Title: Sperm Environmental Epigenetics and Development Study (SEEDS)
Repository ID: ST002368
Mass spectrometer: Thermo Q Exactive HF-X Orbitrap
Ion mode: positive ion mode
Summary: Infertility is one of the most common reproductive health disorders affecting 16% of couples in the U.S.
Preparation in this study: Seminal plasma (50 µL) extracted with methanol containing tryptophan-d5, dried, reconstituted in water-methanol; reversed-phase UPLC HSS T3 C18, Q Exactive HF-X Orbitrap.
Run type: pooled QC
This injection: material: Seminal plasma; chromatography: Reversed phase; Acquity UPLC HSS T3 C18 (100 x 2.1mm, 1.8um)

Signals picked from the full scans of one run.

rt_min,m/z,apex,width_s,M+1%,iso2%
14.77,263.237,1.6e6,11,-,-
14.77,155.011,1.0e6,11,-,-
14.79,269.209,2.9e6,8,-,-
14.79,279.232,1.2e6,8,-,-
14.82,134.118,2.5e7,19,-,-
14.82,118.979,1.8e7,30,-,-
14.82,293.209,1.5e6,6,-,-
14.85,122.975,1.3e7,41,-,-
14.85,121.987,9.0e6,74,-,-
14.85,131.962,3.5e6,219,-,-
14.85,313.235,1.5e6,8,-,-
14.87,344.316,2.4e6,5,-,-
14.87,295.188,1.6e6,5,-,-
14.90,154.956,5.0e6,224,-,-
14.90,263.198,1.1e6,16,-,-
14.93,369.352,2.6e6,42,29,-
14.93,165.061,2.3e6,223,-,-
14.93,149.011,1.8e6,11,-,-
14.93,370.368,1.3e6,8,-,-
14.95,361.198,1.4e6,5,-,-
15.03,199.169,7.3e6,8,-,-
15.06,134.118,2.7e7,14,-,-
15.06,151.005,2.2e7,30,-,-
15.06,122.975,1.4e7,11,-,-
15.06,129.030,1.2e7,30,-,-
15.06,75.044,1.1e7,57,-,-
15.06,397.292,1.5e6,5,-,-
15.09,163.988,1.5e7,24,-,-
15.09,425.215,1.4e7,5,-,-
15.09,121.987,1.0e7,21,-,-
15.09,307.224,1.7e6,6,-,-
15.09,156.953,1.5e6,217,-,-
15.09,134.036,9.8e5,228,-,-
15.11,116.986,2.7e7,11,-,-
15.11,319.224,4.7e6,10,21,-
15.11,297.242,1.3e6,11,-,-
15.14,151.005,2.1e7,8,-,-
15.14,321.240,2.4e6,10,17,-
15.14,311.219,2.1e6,6,-,-
15.17,305.246,3.6e6,6,-,-
